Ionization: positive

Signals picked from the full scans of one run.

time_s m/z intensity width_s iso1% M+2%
445 127.042 1.0e1 3 - -
446 130.009 1.4e1 4 - -
446 111.985 2.4e1 10 - -
448 102.017 1.5e1 2 - -
448 100.506 1.3e1 4 - -
449 186.962 4.7e1 11 - -
449 169.980 1.6e1 4 - -
449 112.520 1.0e1 5 - -
450 110.018 2.4e1 9 - -
450 100.510 1.7e1 6 - -
451 114.971 1.2e1 5 - -
451 102.012 9.5e0 6 - -
452 323.087 4.5e1 4 - -
452 147.119 5.0e1 4 - -
452 169.979 1.3e1 3 - -
453 139.989 1.5e1 6 - -
453 117.937 9.5e0 10 - -
454 145.934 1.6e1 6 - -
454 613.306 1.3e1 3 - -
454 117.943 1.3e1 5 - -
454 236.935 1.0e1 4 - -
455 171.994 1.5e1 5 - -
455 384.171 2.2e1 2 - -
455 426.180 1.9e1 3 - -
455 107.088 1.1e1 4 - -
456 1098.568 2.9e1 3 - -
456 389.173 2.3e1 6 - -
456 1100.565 1.6e1 3 - -
456 125.094 1.4e1 4 - -
456 161.130 1.1e1 4 - -
456 365.190 1.0e1 3 - -
456 177.131 5.4e1 3 13 -
456 159.119 4.8e1 4 - -
456 683.471 4.4e1 3 - -
456 348.280 3.3e1 4 - -
456 712.411 3.1e1 3 - -
456 167.146 2.7e1 4 - -
456 171.105 2.5e1 3 - -
456 613.295 1.7e1 5 - -
456 696.395 1.7e1 4 - -
456 251.082 1.2e1 3 - -
457 267.072 4.3e1 2 - -
457 165.129 2.2e1 5 - -
457 253.082 1.6e1 3 - -
457 147.124 1.5e1 4 - -
458 182.990 9.7e0 5 - -
458 115.971 1.6e1 3 - -
459 110.020 2.4e1 5 - -
459 158.004 1.8e1 8 - -
459 169.983 1.2e1 4 - -
459 112.955 1.0e1 5 - -
460 143.966 1.1e1 7 - -
460 102.011 1.1e1 4 - -
461 310.104 2.5e1 4 - -
461 115.077 1.0e1 5 - -
462 452.221 4.4e1 3 - -
462 273.084 4.2e1 3 - -
462 135.119 4.2e1 4 - -
462 487.245 3.8e1 5 24 -
462 123.085 1.8e1 4 - -
462 309.104 1.7e1 3 - -
462 107.086 1.6e1 4 - -
462 111.081 1.2e1 2 - -
462 119.087 4.8e1 4 - -
462 267.115 4.2e1 4 - -
462 749.299 4.1e1 3 - -
462 133.104 4.1e1 5 - -
462 487.234 3.9e1 4 - -
462 121.103 3.4e1 5 - -
462 752.304 2.6e1 4 - -
462 538.161 1.8e1 4 - -
462 167.146 1.7e1 4 - -
463 137.136 4.7e1 4 - -
463 480.240 2.7e1 3 - -
463 105.071 2.2e1 4 - -
463 215.169 1.5e1 4 - -
463 747.306 1.1e1 3 - -
463 139.992 1.5e1 6 - -
463 156.976 1.2e1 4 - -
466 158.008 2.1e1 4 - -
466 115.965 1.5e1 4 - -
467 102.012 1.3e1 3 - -
467 114.972 1.3e1 6 - -
467 143.965 1.6e1 8 - -
468 130.013 1.3e1 13 - -
470 139.991 1.6e1 3 - -
472 186.961 5.1e1 18 - -
472 114.974 1.0e1 3 - -
472 111.984 2.6e1 19 - -
473 111.988 2.6e1 4 - -
474 115.966 1.8e1 5 - -
474 184.994 1.4e1 3 - -
474 186.958 4.2e1 5 - -
474 145.932 1.3e1 4 - -
475 158.005 2.9e1 9 - -
475 112.017 3.9e1 15 - -
475 602.357 3.4e1 4 - -
475 169.981 1.8e1 14 - -
477 505.285 3.3e1 3 - -
477 679.263 1.8e1 2 - -
477 112.958 1.5e1 6 - -
477 283.245 4.0e1 5 - -
477 607.313 3.4e1 3 44 -
477 641.243 2.0e1 5 - -
477 156.968 1.7e1 5 - -
478 284.244 1.7e1 5 - -
478 117.939 1.0e1 5 - -
478 637.231 1.6e1 3 - -
478 312.122 1.2e1 4 - -
479 636.236 3.2e1 4 - -
479 547.296 2.7e1 4 - -
479 299.243 2.6e1 4 - -
479 111.524 1.5e1 9 - -
480 186.960 5.2e1 18 - -
480 114.974 9.9e0 3 - -
482 169.986 1.8e1 5 - -
482 100.510 1.7e1 25 - -
482 158.006 2.5e1 11 - -
482 139.985 1.5e1 10 - -
482 171.996 1.3e1 5 - -
482 258.894 1.0e1 6 - -
483 111.987 2.8e1 6 - -
484 112.962 2.1e1 4 - -
484 159.965 1.4e1 3 - -
484 115.969 1.9e1 14 - -
484 130.011 1.8e1 12 - -
485 301.259 2.2e1 5 - -
485 236.942 1.0e1 3 - -
486 145.936 1.5e1 7 - -
487 111.983 2.2e1 5 - -
487 111.520 1.6e1 5 - -
487 102.017 1.4e1 5 - -
487 114.972 1.3e1 6 - -
487 113.014 9.5e0 3 - -
488 169.981 2.0e1 3 - -
488 139.990 1.9e1 10 - -
488 159.976 1.0e1 5 - -
490 128.955 5.4e1 15 6 -
490 139.988 1.8e1 4 - -
493 159.966 1.2e1 9 - -
493 159.971 1.5e1 4 - -
495 156.966 1.0e1 7 - -
496 130.013 1.6e1 7 - -
497 229.204 1.0e1 5 - -
498 111.523 1.1e1 4 - -
498 169.980 2.1e1 6 - -
499 117.940 1.1e1 4 - -
500 171.998 1.4e1 8 - -
500 114.975 1.5e1 4 - -
500 140.997 9.4e0 13 - -
501 175.158 1.0e1 5 - -
501 111.982 2.7e1 5 - -
502 112.958 1.8e1 6 - -
502 102.014 1.3e1 12 - -
503 156.977 1.4e1 6 - -
503 143.965 1.4e1 14 - -
503 295.235 1.0e1 3 - -
505 241.885 1.7e1 7 - -
506 171.996 1.9e1 13 - -
506 565.307 1.2e1 6 - -
506 137.986 1.1e1 5 - -
506 186.960 5.6e1 26 - -
506 113.017 1.1e1 7 - -
508 115.968 2.4e1 6 - -
509 130.012 2.2e1 13 - -
510 100.510 2.0e1 12 - -
510 169.986 1.7e1 7 - -
510 241.889 1.2e1 3 - -
511 158.007 2.9e1 8 - -
511 111.986 2.5e1 27 - -
511 139.987 1.7e1 6 - -
511 142.962 1.0e1 4 - -
512 112.964 1.6e1 4 - -
512 117.964 9.8e0 5 - -
514 169.980 2.7e1 6 - -
515 241.885 1.7e1 6 - -
515 111.523 1.4e1 5 - -
515 182.984 1.4e1 4 - -
517 158.003 1.9e1 4 - -
518 154.996 2.0e1 3 - -
518 387.190 1.2e1 2 - -
519 111.523 1.3e1 6 - -
521 111.984 2.5e1 4 - -
521 114.970 1.1e1 2 - -
521 140.999 1.0e1 9 - -
522 159.970 1.8e1 10 - -
522 141.962 4.5e1 31 - -
522 145.937 1.4e1 11 - -
523 110.021 2.8e1 4 - -
523 130.007 1.5e1 9 - -
524 156.979 1.2e1 7 - -
525 111.520 1.3e1 3 - -
525 113.017 1.2e1 13 - -
525 186.958 4.6e1 5 - -
525 100.509 2.0e1 10 - -
525 102.017 1.2e1 9 - -
527 159.966 1.8e1 5 - -
527 117.965 9.5e0 4 - -
528 114.974 1.3e1 9 - -
529 115.968 2.1e1 14 - -
529 111.985 2.0e1 7 - -
529 115.963 1.9e1 4 - -
530 158.006 3.0e1 23 - -
530 171.997 1.4e1 9 - -
531 186.961 5.0e1 21 - -
533 241.886 1.6e1 6 - -
533 110.021 3.0e1 6 - -
533 154.992 1.6e1 5 - -
534 275.201 4.2e1 4 - -
535 159.967 1.6e1 5 - -
536 141.965 4.1e1 12 - -
536 111.519 1.5e1 12 - -
536 112.520 1.1e1 8 - -
536 293.216 9.4e0 2 - -
536 102.015 9.1e0 4 - -
536 130.011 1.6e1 6 - -
537 117.936 1.1e1 2 - -
538 114.974 1.1e1 4 - -
540 139.989 2.3e1 8 - -
540 141.960 3.2e1 6 - -
542 158.009 2.7e1 3 - -
543 154.996 1.5e1 8 - -
543 159.972 1.4e1 3 - -
543 100.509 2.2e1 16 - -
544 112.961 1.7e1 7 - -
544 184.991 1.5e1 6 - -
545 112.516 1.2e1 3 - -
545 102.089 1.1e1 5 - -
546 434.236 2.0e1 4 - -
546 467.238 1.7e1 3 - -
546 130.012 1.3e1 3 - -
547 795.347 3.2e1 4 - -
547 489.110 1.8e1 4 - -
547 122.072 1.2e1 5 - -
547 149.023 1.2e1 4 - -
547 101.072 1.0e1 8 - -
547 486.098 4.8e1 7 - -
547 369.178 3.1e1 4 - -
547 488.266 2.2e1 5 - -
547 827.286 1.4e1 4 - -
547 221.055 1.3e1 4 - -
547 114.973 1.3e1 7 - -
548 425.136 4.9e1 7 - -
548 795.333 2.9e1 7 - -
548 320.033 1.1e1 2 - -
548 222.051 1.0e1 5 - -
548 826.253 2.0e1 3 - -
548 129.057 1.5e1 7 - -
548 321.045 1.1e1 5 - -
549 419.226 4.0e1 8 - -
549 147.070 1.5e1 2 - -
549 130.007 1.3e1 3 - -
549 159.966 1.1e1 5 - -
549 169.982 1.3e1 4 - -
552 115.965 2.0e1 6 - -
552 112.518 1.1e1 6 - -
554 139.988 2.0e1 4 - -
554 156.973 1.2e1 6 - -
555 100.509 1.7e1 11 - -
555 156.968 1.1e1 6 - -
556 112.963 1.6e1 5 - -
556 277.184 2.6e1 4 - -
556 130.011 2.0e1 7 - -
556 154.994 1.4e1 5 - -
557 100.012 1.0e1 4 - -
557 169.982 1.6e1 5 - -
557 184.991 1.4e1 8 - -
558 114.970 1.1e1 6 - -
560 112.959 1.5e1 5 - -
561 141.962 4.4e1 26 - -
562 115.967 2.1e1 20 - -
562 171.995 1.6e1 3 - -
563 186.960 4.9e1 10 - -
563 184.992 1.5e1 5 - -
563 113.016 1.2e1 11 - -
563 145.930 1.1e1 11 - -
564 158.006 2.6e1 22 - -
564 111.985 2.6e1 12 - -
565 112.958 1.3e1 3 - -
566 130.968 5.2e1 9 - -
566 139.991 2.4e1 11 - -
566 114.970 1.4e1 4 - -
566 258.897 1.0e1 3 - -
567 169.980 1.6e1 3 - -
567 184.987 1.5e1 7 - -
568 158.002 2.3e1 8 - -
569 112.962 1.5e1 4 - -
570 143.960 1.3e1 4 - -
570 145.933 1.3e1 9 - -
570 149.953 1.2e1 2 - -
570 241.891 1.6e1 15 - -
571 112.958 1.1e1 3 - -
572 186.959 4.1e1 7 - -
572 184.985 1.7e1 7 18 -
572 258.891 1.3e1 6 - -
573 158.007 2.7e1 6 - -
573 171.997 1.3e1 8 - -
574 128.953 5.1e1 19 - -
574 130.013 1.4e1 11 - -
575 112.520 1.0e1 5 - -
576 111.987 1.7e1 3 - -
577 154.998 1.4e1 4 - -
578 110.019 3.4e1 127 - -
578 111.522 2.0e1 23 - -
578 141.961 4.1e1 7 - -
578 117.959 1.2e1 4 - -
579 113.015 1.1e1 12 - -
581 114.973 1.1e1 10 - -
582 128.955 4.4e1 31 - -
583 112.519 1.2e1 2 - -
583 258.890 1.3e1 4 - -
583 102.016 1.1e1 15 - -
584 115.968 2.7e1 5 - -
586 139.992 2.8e1 6 - -
586 113.016 9.1e0 8 - -
586 141.963 4.2e1 8 - -
586 143.961 1.4e1 4 - -
587 169.981 1.8e1 7 - -
588 112.517 1.1e1 4 - -
588 139.989 3.1e1 13 - -
589 186.961 5.2e1 11 - -
589 101.072 1.0e1 12 - -
589 111.521 2.1e1 9 - -
590 184.989 2.5e1 7 - -
590 155.002 1.2e1 6 - -
591 112.521 1.3e1 7 - -
591 139.992 2.3e1 5 - -
592 183.084 5.2e1 8 20 -
593 154.995 1.3e1 7 - -
594 143.963 1.3e1 5 - -
595 130.011 1.5e1 16 - -
595 113.017 1.1e1 3 - -
595 241.883 1.6e1 7 - -
596 186.963 4.4e1 17 - -
596 139.989 2.6e1 12 - -
596 111.988 1.9e1 4 - -
596 114.970 1.1e1 7 - -
597 186.958 4.1e1 7 - -
597 184.988 1.8e1 4 - -
597 112.963 1.4e1 5 - -
598 171.995 1.3e1 14 - -
598 117.962 1.0e1 4 - -
598 111.985 1.9e1 6 - -
599 159.971 1.1e1 6 - -
599 102.014 1.0e1 3 - -
601 112.517 1.5e1 10 - -
601 111.521 2.0e1 20 - -
601 143.963 1.7e1 9 - -
601 169.977 1.5e1 3 - -
603 415.210 5.7e1 4 - -
603 447.261 1.9e1 5 - -
603 117.966 1.4e1 8 - -
604 460.269 4.9e1 5 - -
604 182.979 1.6e1 10 - -
605 139.994 2.8e1 6 - -
605 154.996 1.0e1 4 - -
605 130.013 1.5e1 4 - -
606 461.269 1.4e1 2 - -
606 113.017 1.1e1 4 - -
607 186.960 4.1e1 8 - -
607 115.967 2.5e1 21 - -
608 337.241 2.9e1 5 - -
608 130.009 2.1e1 7 - -
610 141.962 4.0e1 14 - -
610 112.519 1.0e1 6 - -
610 140.956 1.0e1 3 - -
611 113.017 1.1e1 6 - -
611 153.980 1.1e1 4 - -
611 144.985 1.0e1 4 - -
611 128.954 4.1e1 43 - -
612 143.965 1.2e1 3 - -
613 337.237 3.9e1 7 28 -
613 112.962 2.0e1 5 - -
613 184.988 1.4e1 5 22 -
613 135.119 2.2e1 8 - -
614 158.007 2.0e1 7 - -
614 154.992 1.5e1 5 - -
614 169.981 1.4e1 3 - -
615 346.295 5.2e1 7 - -
615 186.957 3.9e1 6 - -
615 130.969 3.7e1 7 - -
615 159.964 9.9e0 4 - -
615 141.000 1.1e1 4 - -
616 731.294 4.3e1 3 40 -
616 139.990 3.0e1 12 - -
617 261.228 3.2e1 3 - -
617 390.328 2.7e1 3 - -
617 360.316 4.7e1 14 - -
617 695.407 3.9e1 8 - -
617 677.366 2.4e1 5 - -
617 115.965 2.1e1 6 - -
617 191.182 1.8e1 3 - -
617 569.247 1.5e1 9 - -
618 186.961 3.8e1 7 - -
618 335.261 3.4e1 3 - -
618 382.270 9.2e0 3 - -
618 169.980 1.5e1 3 - -
619 498.321 2.3e1 6 - -
619 159.969 1.3e1 3 - -
619 615.302 1.0e1 5 - -
